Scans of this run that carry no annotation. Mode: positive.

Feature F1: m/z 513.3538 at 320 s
HIGH (> 50 %): 513.359 431.247 449.256 413.236
MID (15–50 %): 467.268
LOW (≤ 15 %): 432.244 376.129 287.745 98.899 53.039 124.103 59.892 70.943 60.015

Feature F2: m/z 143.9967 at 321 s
HIGH (> 50 %): 79.018 84.960 121.966
MID (15–50 %): 88.023 122.019 70.013
LOW (≤ 15 %): 102.970 62.930 56.965 120.023 103.956 60.958 120.981 128.062 120.965

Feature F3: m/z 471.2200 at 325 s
HIGH (> 50 %): 435.249 80.948
MID (15–50 %): 447.243
LOW (≤ 15 %): 436.251 465.252 413.266 448.245 466.256 429.232 109.101 430.232 449.253 411.221

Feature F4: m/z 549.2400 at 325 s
HIGH (> 50 %): 413.267 435.247
LOW (≤ 15 %): 414.274 222.260 436.249 176.991 299.323 170.101 491.392 181.135

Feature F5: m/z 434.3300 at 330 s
HIGH (> 50 %): 434.329 298.712 363.298 83.086 331.372 95.085 81.070 78.110

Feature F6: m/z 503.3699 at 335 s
HIGH (> 50 %): 503.374
MID (15–50 %): 435.247
LOW (≤ 15 %): 436.256 156.957 334.158 117.939 57.051 81.107 120.982

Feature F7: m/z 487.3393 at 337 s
HIGH (> 50 %): 479.265 109.030 91.913 154.178 107.951 76.881 57.031 67.002

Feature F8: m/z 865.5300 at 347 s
HIGH (> 50 %): 80.948
MID (15–50 %): 473.240 82.945
LOW (≤ 15 %): 474.247 682.436 415.356 475.241 129.100 76.932

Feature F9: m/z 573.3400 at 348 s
HIGH (> 50 %): 202.084 315.168
MID (15–50 %): 327.168 148.073 146.058
LOW (≤ 15 %): 573.342 281.163 316.172 203.087 91.912 437.265

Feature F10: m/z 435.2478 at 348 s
HIGH (> 50 %): 435.248
LOW (≤ 15 %): 417.238 62.982 329.377 418.242 350.701 418.440 420.968 111.141

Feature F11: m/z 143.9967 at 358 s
HIGH (> 50 %): 79.018 88.023 121.966
MID (15–50 %): 84.960 70.013 122.019
LOW (≤ 15 %): 56.965 62.929 103.956 102.970 97.029 120.965 60.958

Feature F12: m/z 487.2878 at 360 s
HIGH (> 50 %): 487.283
LOW (≤ 15 %): 255.822 293.825 91.914 94.114

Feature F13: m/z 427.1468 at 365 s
HIGH (> 50 %): 359.160
MID (15–50 %): 149.096
LOW (≤ 15 %): 401.043 197.032

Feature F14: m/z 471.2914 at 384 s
HIGH (> 50 %): 471.288
MID (15–50 %): 429.289
LOW (≤ 15 %): 91.911 436.969 430.294 212.209

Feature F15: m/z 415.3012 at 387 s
HIGH (> 50 %): 415.303
MID (15–50 %): 115.037
LOW (≤ 15 %): 90.977 397.310 159.116 64.978 342.013 121.992

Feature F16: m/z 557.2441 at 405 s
HIGH (> 50 %): 421.268
MID (15–50 %): 90.977 489.258
LOW (≤ 15 %): 557.247 422.270 279.991 185.055 255.251 296.230 52.929 62.005

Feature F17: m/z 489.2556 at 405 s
HIGH (> 50 %): 421.269
MID (15–50 %): 90.977
LOW (≤ 15 %): 489.259 422.273 80.948 82.945 75.027 240.108 80.887 82.062 105.119

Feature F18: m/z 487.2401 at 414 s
HIGH (> 50 %): 419.251
LOW (≤ 15 %): 91.912 444.009 251.007 90.977 115.869 200.774

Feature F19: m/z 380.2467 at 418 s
HIGH (> 50 %): 339.221 357.232 321.210
LOW (≤ 15 %): 340.224 339.184 80.948 189.006 322.213 338.184 261.081 75.108

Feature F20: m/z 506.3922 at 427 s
HIGH (> 50 %): 506.393
LOW (≤ 15 %): 91.911 488.923 348.159 98.047 232.927 101.095 51.025

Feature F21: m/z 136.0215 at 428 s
HIGH (> 50 %): 136.022
LOW (≤ 15 %): 70.942 107.086 107.050 93.070 83.891 109.076

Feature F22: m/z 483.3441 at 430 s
HIGH (> 50 %): 483.341
MID (15–50 %): 70.066
LOW (≤ 15 %): 64.978 90.977 275.946

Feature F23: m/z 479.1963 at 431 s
HIGH (> 50 %): 437.303 343.222 438.307
LOW (≤ 15 %): 344.226 439.308

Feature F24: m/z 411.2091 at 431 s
HIGH (> 50 %): 343.223
LOW (≤ 15 %): 344.227 70.065 175.148 216.923 80.948 53.052

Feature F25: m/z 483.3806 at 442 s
HIGH (> 50 %): 483.386
MID (15–50 %): 331.261 193.120
LOW (≤ 15 %): 64.978 313.250 441.337 90.977 118.021 193.104 278.898 302.254 442.345 182.833 55.931

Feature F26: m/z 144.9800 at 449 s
HIGH (> 50 %): 121.966
MID (15–50 %): 62.929
LOW (≤ 15 %): 103.956 144.982 100.112

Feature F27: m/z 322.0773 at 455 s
HIGH (> 50 %): 299.062
MID (15–50 %): 300.060
LOW (≤ 15 %): 281.051 283.030 264.768 208.881

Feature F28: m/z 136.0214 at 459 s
HIGH (> 50 %): 136.022
LOW (≤ 15 %): 111.968 107.085 70.942 95.060 130.139 65.094

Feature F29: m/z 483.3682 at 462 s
HIGH (> 50 %): 483.371
LOW (≤ 15 %): 115.037 64.978 390.975 168.952 90.977 473.355 278.895 158.917 98.116

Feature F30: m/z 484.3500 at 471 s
HIGH (> 50 %): 484.352
MID (15–50 %): 321.276
LOW (≤ 15 %): 350.207 92.055

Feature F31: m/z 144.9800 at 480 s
HIGH (> 50 %): 121.966
MID (15–50 %): 62.930
LOW (≤ 15 %): 103.956 144.982

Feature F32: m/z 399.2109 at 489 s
HIGH (> 50 %): 399.212 57.070
LOW (≤ 15 %): 199.073 273.957 217.193 64.978 168.196 170.171 254.749 88.106 101.950 63.081

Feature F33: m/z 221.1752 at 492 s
HIGH (> 50 %): 156.970
MID (15–50 %): 81.019 138.959 94.026
LOW (≤ 15 %): 72.938 90.949 131.974 152.011 149.927 215.940 59.966 50.912

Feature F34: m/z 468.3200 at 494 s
HIGH (> 50 %): 468.320
MID (15–50 %): 319.263
LOW (≤ 15 %): 172.050 187.038 72.036 91.910

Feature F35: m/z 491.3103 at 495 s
HIGH (> 50 %): 491.311
MID (15–50 %): 341.244 90.977
LOW (≤ 15 %): 82.946 226.920 141.905 91.099

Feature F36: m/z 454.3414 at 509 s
HIGH (> 50 %): 454.342
LOW (≤ 15 %): 172.050 305.281 213.088 306.284 261.084 52.021

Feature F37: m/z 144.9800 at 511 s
HIGH (> 50 %): 121.966
MID (15–50 %): 62.929
LOW (≤ 15 %): 103.956 144.982

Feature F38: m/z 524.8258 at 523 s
HIGH (> 50 %): 184.889 252.877
MID (15–50 %): 320.864
LOW (≤ 15 %): 295.174 302.052 419.946 191.859 181.223

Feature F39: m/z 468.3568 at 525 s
HIGH (> 50 %): 468.357
LOW (≤ 15 %): 186.065 305.281 433.077 111.848 101.011 130.903 68.909

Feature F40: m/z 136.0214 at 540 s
HIGH (> 50 %): 136.022
LOW (≤ 15 %): 109.076

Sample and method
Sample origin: Rattus norvegicus
MS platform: Q Exactive
Preparation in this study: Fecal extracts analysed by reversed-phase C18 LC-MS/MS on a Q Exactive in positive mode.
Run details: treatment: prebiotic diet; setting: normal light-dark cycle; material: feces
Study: ONR Primary - Rat - fecal
MassIVE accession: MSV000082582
